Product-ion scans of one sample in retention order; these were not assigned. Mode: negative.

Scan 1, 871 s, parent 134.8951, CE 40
#Ion m/z | norm. int.
80.968 | 1
99.926 | 6
117.919 | 1
120.978 | 1
134.895 | 100

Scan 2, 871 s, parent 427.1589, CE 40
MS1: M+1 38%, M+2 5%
#Ion m/z | norm. int.
99.926 | 97
100.934 | 8
115.921 | 100
116.929 | 49
168.964 | 15
182.979 | 29
395.177 | 6
409.147 | 5
423.128 | 7
427.154 | 28

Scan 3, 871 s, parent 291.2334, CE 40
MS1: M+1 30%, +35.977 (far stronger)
#Ion m/z | norm. int.
73.030 | 13
94.067 | 7
102.657 | 6
125.226 | 6
149.495 | 6
158.492 | 6
291.234 | 100

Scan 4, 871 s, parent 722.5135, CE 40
#Ion m/z | norm. int.
78.960 | 27
213.109 | 10
283.246 | 11
303.234 | 100
327.233 | 15
328.235 | 16
436.283 | 13
478.194 | 45
722.513 | 19

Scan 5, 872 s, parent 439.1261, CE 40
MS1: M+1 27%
#Ion m/z | norm. int.
99.926 | 97
115.921 | 9
183.012 | 7
218.976 | 12
282.940 | 4
302.275 | 6
302.315 | 5
375.164 | 33
439.126 | 100

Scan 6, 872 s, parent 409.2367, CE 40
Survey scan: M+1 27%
#Ion m/z | norm. int.
59.014 | 58
78.959 | 13
145.063 | 4
152.996 | 22
229.197 | 8
283.244 | 52
302.273 | 5
302.311 | 5
327.234 | 100
409.236 | 35

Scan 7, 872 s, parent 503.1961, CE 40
#Ion m/z | norm. int.
59.014 | 95
65.063 | 8
125.844 | 9
126.049 | 10
175.023 | 17
223.972 | 9
283.243 | 37
286.940 | 9
302.282 | 26
327.233 | 100
444.179 | 16
503.198 | 94

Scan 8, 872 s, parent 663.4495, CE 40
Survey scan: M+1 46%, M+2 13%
#Ion m/z | norm. int.
59.014 | 8
78.960 | 7
145.128 | 6
283.244 | 47
302.270 | 12
302.312 | 14
327.234 | 100
391.121 | 6

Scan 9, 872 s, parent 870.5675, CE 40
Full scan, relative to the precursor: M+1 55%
#Ion m/z | norm. int.
78.959 | 27
152.997 | 4
168.044 | 4
224.067 | 6
242.081 | 3
259.244 | 3
283.244 | 24
302.296 | 4
303.234 | 57
327.234 | 69
528.311 | 100

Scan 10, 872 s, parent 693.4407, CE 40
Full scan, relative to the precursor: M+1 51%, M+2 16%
#Ion m/z | norm. int.
86.974 | 3
119.982 | 4
120.977 | 38
138.988 | 11
173.082 | 4
268.785 | 3
283.242 | 16
302.272 | 6
302.307 | 7
327.234 | 53
336.361 | 3
364.206 | 9
365.200 | 100
471.887 | 3

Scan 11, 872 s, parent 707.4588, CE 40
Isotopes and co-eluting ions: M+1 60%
#Ion m/z | norm. int.
134.993 | 79
153.003 | 30
283.242 | 29
327.155 | 14
327.233 | 100
365.199 | 30
379.216 | 83
414.288 | 16

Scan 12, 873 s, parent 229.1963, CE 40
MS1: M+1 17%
#Ion m/z | norm. int.
67.055 | 2
69.034 | 1
93.071 | 1
141.929 | 4
142.925 | 4
229.196 | 100

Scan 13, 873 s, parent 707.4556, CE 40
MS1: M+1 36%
#Ion m/z | norm. int.
80.972 | 16
134.993 | 75
153.004 | 25
283.243 | 37
302.283 | 51
327.232 | 100
365.201 | 26
379.216 | 81

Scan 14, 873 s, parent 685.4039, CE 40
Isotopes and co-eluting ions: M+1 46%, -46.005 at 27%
#Ion m/z | norm. int.
59.014 | 10
76.098 | 10
103.059 | 9
129.907 | 10
214.792 | 11
215.770 | 9
302.298 | 17
333.662 | 9
363.149 | 34
381.161 | 100
423.117 | 12
441.124 | 14
625.378 | 57

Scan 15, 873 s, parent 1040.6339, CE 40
#Ion m/z | norm. int.
76.047 | 2
302.281 | 4
327.235 | 5
399.197 | 3
608.845 | 3
1040.635 | 100

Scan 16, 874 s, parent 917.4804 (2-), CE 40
#Ion m/z | norm. int.
126.056 | 7
138.056 | 5
142.052 | 5
154.051 | 6
168.067 | 2
290.089 | 30
291.094 | 3
302.309 | 3
581.191 | 3
888.645 | 3
917.482 | 100
1544.877 | 15
1545.873 | 13
1546.874 | 5

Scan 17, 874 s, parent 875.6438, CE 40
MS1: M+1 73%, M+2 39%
#Ion m/z | norm. int.
283.243 | 41
302.288 | 14
327.234 | 100
513.162 | 5

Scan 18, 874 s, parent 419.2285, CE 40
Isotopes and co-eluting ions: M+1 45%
#Ion m/z | norm. int.
68.904 | 17
69.999 | 14
88.919 | 16
272.873 | 17
302.277 | 37
405.211 | 100
419.227 | 64

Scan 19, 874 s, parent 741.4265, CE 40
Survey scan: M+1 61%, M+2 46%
#Ion m/z | norm. int.
154.948 | 25
168.964 | 100
186.975 | 10
206.836 | 6
283.245 | 14
327.233 | 25
337.810 | 6
413.186 | 62
654.715 | 7

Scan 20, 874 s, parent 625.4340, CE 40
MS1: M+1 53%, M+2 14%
#Ion m/z | norm. int.
59.014 | 5
259.244 | 6
303.233 | 100
363.148 | 3
381.160 | 10

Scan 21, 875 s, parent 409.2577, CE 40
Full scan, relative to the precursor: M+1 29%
#Ion m/z | norm. int.
59.014 | 59
78.959 | 14
104.021 | 5
105.017 | 47
152.997 | 25
229.194 | 6
259.245 | 8
283.243 | 31
302.282 | 5
303.234 | 100
304.236 | 14
327.233 | 65
352.243 | 6

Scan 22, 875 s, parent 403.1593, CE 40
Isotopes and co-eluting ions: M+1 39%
#Ion m/z | norm. int.
99.926 | 100
100.934 | 3
115.921 | 47
116.929 | 61
253.018 | 3
385.150 | 4
399.127 | 4
403.159 | 34

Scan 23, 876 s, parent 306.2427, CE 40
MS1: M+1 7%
#Ion m/z | norm. int.
59.014 | 4
60.017 | 1
61.018 | 3
174.025 | 1
175.021 | 1
206.202 | 1
260.247 | 4
261.250 | 1
262.254 | 6
288.036 | 1
288.234 | 1
302.291 | 1
306.243 | 100

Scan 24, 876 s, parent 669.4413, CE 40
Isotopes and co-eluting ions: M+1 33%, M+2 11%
#Ion m/z | norm. int.
120.977 | 36
138.988 | 8
259.245 | 3
303.233 | 46
364.203 | 5
365.200 | 100

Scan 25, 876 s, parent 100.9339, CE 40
#Ion m/z | norm. int.
77.972 | 2
100.934 | 100

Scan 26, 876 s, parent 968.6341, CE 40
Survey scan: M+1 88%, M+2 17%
#Ion m/z | norm. int.
217.008 | 2
259.245 | 3
302.275 | 4
302.315 | 2
303.234 | 19
304.238 | 3
506.036 | 2
965.834 | 2
968.635 | 100

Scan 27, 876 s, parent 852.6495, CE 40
#Ion m/z | norm. int.
70.983 | 4
86.908 | 3
259.244 | 7
302.304 | 5
303.233 | 100
304.237 | 45
608.370 | 4
608.765 | 3
679.390 | 4

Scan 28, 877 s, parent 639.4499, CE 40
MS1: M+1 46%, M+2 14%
#Ion m/z | norm. int.
59.014 | 4
259.244 | 6
302.301 | 6
303.233 | 100
363.147 | 7
395.176 | 18

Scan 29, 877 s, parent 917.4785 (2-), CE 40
#Ion m/z | norm. int.
126.056 | 6
138.057 | 3
142.052 | 3
150.057 | 2
154.052 | 4
168.067 | 2
170.047 | 2
290.089 | 23
291.093 | 2
581.187 | 3
917.481 | 100
1253.780 | 2
1544.874 | 14
1545.865 | 10

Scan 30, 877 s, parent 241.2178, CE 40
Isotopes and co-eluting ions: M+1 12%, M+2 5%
#Ion m/z | norm. int.
225.026 | 1
241.218 | 100

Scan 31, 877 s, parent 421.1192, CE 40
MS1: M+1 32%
#Ion m/z | norm. int.
99.926 | 8
177.905 | 3
233.911 | 15
234.920 | 11
236.862 | 12
236.899 | 3
237.870 | 17
237.906 | 3
246.920 | 3
251.923 | 25
261.944 | 9
403.106 | 5
406.094 | 7
421.118 | 100

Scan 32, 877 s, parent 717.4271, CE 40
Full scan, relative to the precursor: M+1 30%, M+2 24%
#Ion m/z | norm. int.
154.947 | 22
168.964 | 100
186.975 | 6
302.282 | 4
303.233 | 30
381.159 | 6
397.155 | 4
413.186 | 66
602.723 | 3

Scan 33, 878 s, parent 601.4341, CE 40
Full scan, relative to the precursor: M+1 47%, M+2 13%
#Ion m/z | norm. int.
279.234 | 100

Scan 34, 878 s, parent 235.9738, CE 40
#Ion m/z | norm. int.
59.014 | 100
191.985 | 7
208.951 | 3
235.974 | 4

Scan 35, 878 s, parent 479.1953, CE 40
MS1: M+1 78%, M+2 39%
#Ion m/z | norm. int.
59.014 | 66
115.921 | 9
116.929 | 31
175.023 | 11
208.991 | 5
233.912 | 5
234.989 | 14
237.870 | 5
251.924 | 7
259.244 | 9
303.233 | 100
420.181 | 6
421.117 | 18
435.136 | 5

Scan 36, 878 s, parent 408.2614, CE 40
#Ion m/z | norm. int.
59.014 | 9
65.027 | 6
78.960 | 10
80.970 | 6
104.021 | 39
152.996 | 17
205.247 | 5
259.243 | 8
303.233 | 100
304.237 | 6
335.240 | 6
400.880 | 5

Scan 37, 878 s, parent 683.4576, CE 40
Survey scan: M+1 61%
#Ion m/z | norm. int.
112.082 | 9
133.996 | 13
134.993 | 69
153.004 | 14
197.932 | 10
230.279 | 10
230.837 | 11
255.057 | 10
259.245 | 13
302.288 | 41
303.234 | 100
347.188 | 11
365.201 | 40
379.216 | 81

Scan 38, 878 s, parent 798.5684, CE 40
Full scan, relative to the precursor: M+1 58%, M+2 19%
#Ion m/z | norm. int.
59.014 | 5
78.959 | 6
255.234 | 100
302.281 | 3
303.233 | 72
480.311 | 48

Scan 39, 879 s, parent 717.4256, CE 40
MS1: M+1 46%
#Ion m/z | norm. int.
78.959 | 8
101.140 | 6
120.942 | 7
150.908 | 7
154.948 | 21
168.963 | 100
186.974 | 7
303.232 | 29
381.161 | 9
399.773 | 8
413.186 | 59
437.129 | 8

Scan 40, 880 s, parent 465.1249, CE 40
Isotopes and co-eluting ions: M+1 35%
#Ion m/z | norm. int.
59.014 | 16
116.929 | 76
142.926 | 16
233.911 | 7
234.920 | 15
236.861 | 14
237.871 | 14
251.923 | 16
261.944 | 8
343.142 | 7
403.107 | 7
406.090 | 11
421.118 | 59
465.126 | 100

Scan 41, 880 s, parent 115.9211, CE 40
#Ion m/z | norm. int.
99.926 | 39
100.926 | 1
115.921 | 100

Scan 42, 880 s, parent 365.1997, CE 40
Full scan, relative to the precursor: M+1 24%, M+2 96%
#Ion m/z | norm. int.
120.977 | 100
138.988 | 21
302.283 | 7
365.200 | 28

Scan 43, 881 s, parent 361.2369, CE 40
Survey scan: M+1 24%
#Ion m/z | norm. int.
59.014 | 18
279.234 | 100
361.238 | 22

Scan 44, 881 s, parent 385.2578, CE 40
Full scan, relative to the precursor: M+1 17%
#Ion m/z | norm. int.
59.014 | 100
60.017 | 8
61.018 | 9
92.925 | 6
97.945 | 6
105.017 | 49
131.084 | 7
152.147 | 6
259.244 | 8
279.232 | 40
302.283 | 13
303.233 | 95

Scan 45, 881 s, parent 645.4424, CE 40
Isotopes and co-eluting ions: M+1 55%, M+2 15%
#Ion m/z | norm. int.
71.074 | 11
73.074 | 13
92.069 | 12
96.961 | 24
110.856 | 11
120.977 | 40
134.831 | 12
150.985 | 11
279.232 | 14
302.298 | 36
365.199 | 100
403.840 | 15
495.485 | 15
508.084 | 13

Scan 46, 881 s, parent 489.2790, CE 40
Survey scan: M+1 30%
#Ion m/z | norm. int.
267.080 | 6
283.111 | 100
300.078 | 4

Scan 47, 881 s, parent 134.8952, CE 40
#Ion m/z | norm. int.
99.926 | 5
120.977 | 4
134.895 | 100

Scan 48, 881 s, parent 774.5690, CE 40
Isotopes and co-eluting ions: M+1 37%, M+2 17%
#Ion m/z | norm. int.
55.048 | 5
73.077 | 5
78.959 | 7
250.172 | 7
255.234 | 100
279.234 | 66
305.156 | 7
480.312 | 48

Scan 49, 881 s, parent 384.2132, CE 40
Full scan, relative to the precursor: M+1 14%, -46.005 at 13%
#Ion m/z | norm. int.
59.014 | 100
60.017 | 13
61.018 | 6
104.021 | 4
324.193 | 12

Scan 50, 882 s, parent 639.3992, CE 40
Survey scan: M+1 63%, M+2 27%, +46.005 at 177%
#Ion m/z | norm. int.
78.959 | 17
101.025 | 6
224.971 | 4
303.233 | 3
363.150 | 30
379.145 | 5
381.164 | 4
395.176 | 100
579.204 | 14
639.399 | 31

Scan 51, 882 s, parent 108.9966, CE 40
#Ion m/z | norm. int.
60.975 | 6
76.970 | 100
90.986 | 7
94.981 | 27
108.997 | 30

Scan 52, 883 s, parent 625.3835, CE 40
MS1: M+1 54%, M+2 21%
#Ion m/z | norm. int.
210.956 | 5
303.234 | 11
363.150 | 31
365.129 | 7
381.160 | 100
625.382 | 19

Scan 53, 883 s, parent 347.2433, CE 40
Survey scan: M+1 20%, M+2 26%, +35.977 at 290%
#Ion m/z | norm. int.
50.839 | 32
54.588 | 28
59.014 | 88
85.968 | 31
170.770 | 30
302.295 | 100

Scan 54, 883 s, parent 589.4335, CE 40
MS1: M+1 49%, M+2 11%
#Ion m/z | norm. int.
73.075 | 5
78.959 | 4
101.123 | 4
264.821 | 4
267.234 | 100
320.282 | 4
577.812 | 4

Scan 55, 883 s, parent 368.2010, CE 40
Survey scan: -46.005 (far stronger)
#Ion m/z | norm. int.
172.962 | 52
270.106 | 44
302.298 | 100

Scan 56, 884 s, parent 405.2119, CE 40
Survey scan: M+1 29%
#Ion m/z | norm. int.
251.960 | 26
323.191 | 40
344.418 | 20
391.198 | 71
405.212 | 100

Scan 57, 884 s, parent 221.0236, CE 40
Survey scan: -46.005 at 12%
#Ion m/z | norm. int.
89.002 | 10
102.055 | 4
120.082 | 4
195.809 | 4
221.024 | 100

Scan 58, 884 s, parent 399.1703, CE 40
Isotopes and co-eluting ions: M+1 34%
#Ion m/z | norm. int.
154.948 | 100
172.958 | 9
363.150 | 4
381.160 | 3
399.171 | 9

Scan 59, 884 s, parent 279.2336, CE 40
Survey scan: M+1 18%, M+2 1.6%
#Ion m/z | norm. int.
59.014 | 1
279.234 | 100

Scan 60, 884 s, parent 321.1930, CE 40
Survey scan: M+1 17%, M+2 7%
#Ion m/z | norm. int.
74.991 | 4
76.970 | 49
94.981 | 7
96.960 | 38
134.995 | 4
136.974 | 3
149.010 | 2
150.989 | 9
152.969 | 4
287.151 | 7
303.182 | 42
304.185 | 2
305.162 | 7
321.190 | 100

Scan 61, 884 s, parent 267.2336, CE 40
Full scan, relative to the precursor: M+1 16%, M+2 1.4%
#Ion m/z | norm. int.
267.166 | 1
267.234 | 100
267.306 | 1
267.319 | 1

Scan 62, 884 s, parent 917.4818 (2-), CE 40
#Ion m/z | norm. int.
126.056 | 4
138.057 | 3
142.051 | 4
150.056 | 2
154.051 | 4
168.067 | 2
170.047 | 2
290.089 | 24
291.094 | 2
308.297 | 2
917.481 | 100
1253.770 | 2
1544.872 | 16
1545.870 | 11

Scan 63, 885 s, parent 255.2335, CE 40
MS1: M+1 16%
#Ion m/z | norm. int.
255.169 | 1
255.233 | 100
255.317 | 1

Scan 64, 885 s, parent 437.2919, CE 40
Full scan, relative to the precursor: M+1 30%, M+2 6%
#Ion m/z | norm. int.
59.014 | 100
78.959 | 68
167.100 | 21
310.880 | 24

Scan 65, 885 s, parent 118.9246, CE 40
#Ion m/z | norm. int.
99.926 | 2
101.925 | 6
102.930 | 2
118.925 | 100

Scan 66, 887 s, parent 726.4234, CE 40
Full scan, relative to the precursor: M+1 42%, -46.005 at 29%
#Ion m/z | norm. int.
55.970 | 30
78.959 | 55
92.033 | 35
115.921 | 79
130.945 | 75
139.041 | 33
255.233 | 100
277.988 | 37
480.313 | 40
652.380 | 44

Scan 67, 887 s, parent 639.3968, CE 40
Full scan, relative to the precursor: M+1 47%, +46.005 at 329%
#Ion m/z | norm. int.
52.999 | 4
76.950 | 5
78.959 | 4
116.895 | 4
302.278 | 20
363.150 | 33
377.166 | 6
379.147 | 7
395.175 | 100
424.660 | 6
487.749 | 4
495.548 | 5
591.353 | 5
639.395 | 18

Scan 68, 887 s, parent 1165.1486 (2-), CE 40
#Ion m/z | norm. int.
255.235 | 4
290.089 | 13
302.301 | 8
917.480 | 100
917.981 | 73
1508.287 | 3
1544.858 | 8
1613.301 | 4

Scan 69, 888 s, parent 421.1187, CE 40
#Ion m/z | norm. int.
116.929 | 29
193.082 | 25
302.279 | 38
320.795 | 26
421.118 | 100

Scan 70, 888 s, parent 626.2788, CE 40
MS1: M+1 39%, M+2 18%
#Ion m/z | norm. int.
100.934 | 7
115.921 | 100
130.945 | 53
302.310 | 6
363.150 | 9
364.152 | 12
366.128 | 3
381.160 | 27
382.161 | 40

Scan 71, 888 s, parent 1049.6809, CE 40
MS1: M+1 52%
#Ion m/z | norm. int.
78.959 | 12
152.996 | 4
224.071 | 7
255.234 | 91
302.296 | 5
480.311 | 100
554.346 | 4

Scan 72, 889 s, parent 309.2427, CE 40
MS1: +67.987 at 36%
#Ion m/z | norm. int.
255.234 | 100
255.265 | 3
295.227 | 11
309.240 | 15

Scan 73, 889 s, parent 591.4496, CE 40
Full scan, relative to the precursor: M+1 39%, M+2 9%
#Ion m/z | norm. int.
255.234 | 100

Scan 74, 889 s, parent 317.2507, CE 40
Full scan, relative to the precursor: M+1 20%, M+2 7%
#Ion m/z | norm. int.
68.962 | 16
116.929 | 62
164.048 | 16
302.288 | 22
317.247 | 100

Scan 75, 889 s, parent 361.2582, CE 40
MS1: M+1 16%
#Ion m/z | norm. int.
64.051 | 3
104.021 | 5
105.018 | 100
224.876 | 3
255.234 | 56
256.099 | 4
256.236 | 4
281.989 | 4
302.274 | 5
302.308 | 7

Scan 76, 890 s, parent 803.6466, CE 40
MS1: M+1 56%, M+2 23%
#Ion m/z | norm. int.
255.234 | 100
547.405 | 4

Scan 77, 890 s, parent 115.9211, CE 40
#Ion m/z | norm. int.
99.926 | 39
100.926 | 1
115.921 | 100

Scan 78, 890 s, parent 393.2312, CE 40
#Ion m/z | norm. int.
78.959 | 14
134.995 | 6
148.896 | 4
149.009 | 100
167.020 | 17
268.795 | 4
287.152 | 6
302.285 | 4
303.182 | 30
361.205 | 25
377.204 | 5
379.216 | 65
393.233 | 79

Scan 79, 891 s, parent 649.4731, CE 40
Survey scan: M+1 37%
#Ion m/z | norm. int.
255.234 | 100

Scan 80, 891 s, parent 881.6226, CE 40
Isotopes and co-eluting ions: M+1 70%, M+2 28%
#Ion m/z | norm. int.
78.960 | 3
210.956 | 5
212.936 | 3
255.233 | 6
302.313 | 3
363.149 | 33
381.160 | 100
625.383 | 77
630.085 | 3

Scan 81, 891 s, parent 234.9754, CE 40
#Ion m/z | norm. int.
59.014 | 100
207.953 | 4

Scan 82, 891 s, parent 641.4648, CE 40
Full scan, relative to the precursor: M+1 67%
#Ion m/z | norm. int.
305.249 | 100
397.177 | 23
462.689 | 8
465.369 | 9
542.699 | 8
565.747 | 7
588.458 | 8

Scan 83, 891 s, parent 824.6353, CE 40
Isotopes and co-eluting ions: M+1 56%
#Ion m/z | norm. int.
78.959 | 4
117.899 | 3
255.234 | 100
256.238 | 15
302.296 | 9
329.248 | 7
480.308 | 9
630.033 | 3
805.276 | 3
824.635 | 97

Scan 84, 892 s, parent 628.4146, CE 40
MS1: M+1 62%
#Ion m/z | norm. int.
59.014 | 18
78.959 | 5
115.922 | 4
116.921 | 4
117.920 | 4
165.104 | 3
255.205 | 3
255.234 | 81
256.237 | 13
308.078 | 4
383.159 | 10
384.158 | 8
628.415 | 100

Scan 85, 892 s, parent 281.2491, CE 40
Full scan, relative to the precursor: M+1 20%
#Ion m/z | norm. int.
281.158 | 1
281.171 | 1
281.249 | 100
281.309 | 1
281.322 | 1

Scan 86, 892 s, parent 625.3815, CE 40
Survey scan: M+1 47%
#Ion m/z | norm. int.
210.957 | 5
363.150 | 33
365.129 | 7
381.160 | 100
625.383 | 21

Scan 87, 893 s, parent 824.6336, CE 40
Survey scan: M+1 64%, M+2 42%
#Ion m/z | norm. int.
67.074 | 6
78.959 | 7
251.308 | 7
255.234 | 96
256.237 | 15
269.985 | 6
324.688 | 7
617.886 | 7
824.634 | 100

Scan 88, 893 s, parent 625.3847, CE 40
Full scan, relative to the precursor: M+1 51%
#Ion m/z | norm. int.
210.957 | 6
363.150 | 34
365.128 | 7
381.160 | 100
609.350 | 3
625.384 | 23

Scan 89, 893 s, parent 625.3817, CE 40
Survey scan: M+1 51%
#Ion m/z | norm. int.
210.956 | 6
302.298 | 5
363.150 | 36
365.128 | 7
381.160 | 100
625.382 | 23

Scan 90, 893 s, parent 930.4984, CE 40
#Ion m/z | norm. int.
78.959 | 97
115.921 | 44
130.945 | 33
152.997 | 100
283.265 | 80
459.785 | 21
548.068 | 20
843.470 | 57
930.488 | 28

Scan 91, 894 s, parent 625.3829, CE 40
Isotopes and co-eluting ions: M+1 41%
#Ion m/z | norm. int.
210.957 | 6
363.150 | 29
365.128 | 7
381.160 | 100
625.381 | 21

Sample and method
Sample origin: Mus musculus
Mass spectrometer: Thermo Q Exactive HF hybrid Orbitrap
Genotype: FMR1 knockout
Material: anterior cingulate cortex
Run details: chromatography: Reversed phase; Thermo Hypersil GOLD aQ (100 x 2.1mm,1.9um); sample source: Anterior Cingulate Cortex; treatment: KO
Data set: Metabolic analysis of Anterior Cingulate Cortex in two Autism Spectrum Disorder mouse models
